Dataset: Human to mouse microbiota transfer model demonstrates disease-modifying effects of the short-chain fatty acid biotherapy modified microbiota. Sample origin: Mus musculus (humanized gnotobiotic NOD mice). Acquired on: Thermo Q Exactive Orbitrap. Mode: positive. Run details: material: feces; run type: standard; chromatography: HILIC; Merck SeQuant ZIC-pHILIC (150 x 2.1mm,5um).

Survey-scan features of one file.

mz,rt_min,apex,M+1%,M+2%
199.1698,3.72,5.6e5,-,-
330.1915,3.72,4.5e5,-,-
332.2068,3.72,3.6e5,-,-
409.1627,3.72,2.4e5,-,-
165.1279,3.72,2.2e5,-,-
310.2224,3.72,2.2e5,-,-
346.2227,3.72,1.8e5,-,-
442.2123,3.72,1.6e5,-,-
243.1955,3.72,1.6e5,-,-
271.1909,3.72,1.4e5,-,-
249.2062,3.73,6.8e5,-,-
245.2311,3.73,6.6e5,-,-
292.2201,3.73,5.5e5,-,-
536.2131,3.73,5.4e5,-,-
253.2166,3.73,4.8e5,-,-
107.0704,3.73,4.5e5,-,-
149.0965,3.73,3.3e5,-,-
288.1810,3.73,3.0e5,-,-
524.2659,3.73,2.9e5,-,-
358.2591,3.73,2.6e5,-,-
296.1710,3.73,2.4e5,-,-
213.1490,3.75,6.4e5,-,-
230.1753,3.75,5.4e5,-,-
259.1909,3.75,4.5e5,-,-
443.1822,3.75,4.1e5,-,-
290.1968,3.75,4.0e5,-,-
136.1205,3.75,3.2e5,-,-
137.0965,3.75,3.2e5,-,-
240.1317,3.75,2.6e5,-,-
220.1783,3.75,2.6e5,-,-
276.2323,3.75,2.3e5,-,-
253.1435,3.75,2.3e5,-,-
150.0270,3.76,5.1e5,-,-
235.1696,3.76,4.8e5,-,-
191.1283,3.76,4.0e5,-,-
318.1914,3.76,3.5e5,-,-
229.1812,3.76,3.4e5,-,-
296.2589,3.76,3.3e5,-,-
360.2383,3.76,3.0e5,-,-
392.2439,3.76,2.8e5,-,-
261.1818,3.76,2.7e5,-,-
390.1549,3.76,2.7e5,-,-
442.3381,3.76,2.2e5,-,-
201.1644,3.76,2.1e5,-,-
312.1236,3.78,5.7e5,-,-
181.1228,3.78,4.7e5,-,-
221.1177,3.78,4.7e5,-,-
258.1702,3.78,4.4e5,-,-
279.1447,3.78,3.1e5,-,-
293.1754,3.78,2.0e5,-,-
217.1440,3.78,2.0e5,-,-
133.0651,3.78,1.6e5,-,-
231.1230,3.79,6.1e5,-,-
209.1542,3.79,5.8e5,-,-
300.1811,3.79,5.6e5,-,-
193.1229,3.79,5.4e5,-,-
274.1652,3.79,4.6e5,-,-
199.1336,3.79,3.2e5,-,-
191.1072,3.79,2.7e5,-,-
239.2010,3.79,2.2e5,-,-
313.1762,3.79,1.7e5,-,-
195.1024,3.81,6.6e5,-,-
246.1341,3.81,5.8e5,-,-
302.1967,3.81,5.3e5,-,-
239.1644,3.81,5.2e5,-,-
277.1424,3.81,2.1e5,-,-
183.1750,3.81,1.8e5,-,-
364.2857,3.83,5.8e5,-,-
236.1284,3.83,3.9e5,-,-
294.2432,3.83,3.3e5,-,-
224.1371,3.83,3.1e5,-,-
243.1597,3.83,2.4e5,-,-
230.2123,3.83,2.1e5,-,-
143.0706,3.83,2.0e5,-,-
211.2061,3.83,1.9e5,-,-
149.1328,3.84,6.1e5,-,-
95.0856,3.84,5.6e5,-,-
125.0963,3.84,5.3e5,-,-
107.0857,3.84,4.5e5,-,-
250.2012,3.84,3.8e5,-,-
235.1548,3.84,3.8e5,-,-
157.1227,3.84,3.4e5,-,-
384.2957,3.84,3.3e5,-,-
223.1697,3.84,3.2e5,-,-
167.1435,3.84,3.2e5,-,-
266.1604,3.84,3.0e5,-,-
228.2326,3.84,2.9e5,-,-
121.0580,3.84,2.8e5,-,-
409.1388,3.84,2.4e5,-,-
214.1079,3.84,2.4e5,-,-
221.1539,3.84,2.2e5,-,-
128.9489,3.84,1.9e5,-,-
215.1647,3.86,4.4e5,-,-
227.1284,3.86,4.2e5,-,-
121.0738,3.86,3.9e5,-,-
181.0865,3.86,3.0e5,-,-
363.1342,3.87,6.4e5,-,-
197.1543,3.87,5.6e5,-,-
204.1025,3.87,5.1e5,-,-
243.1232,3.87,4.8e5,-,-
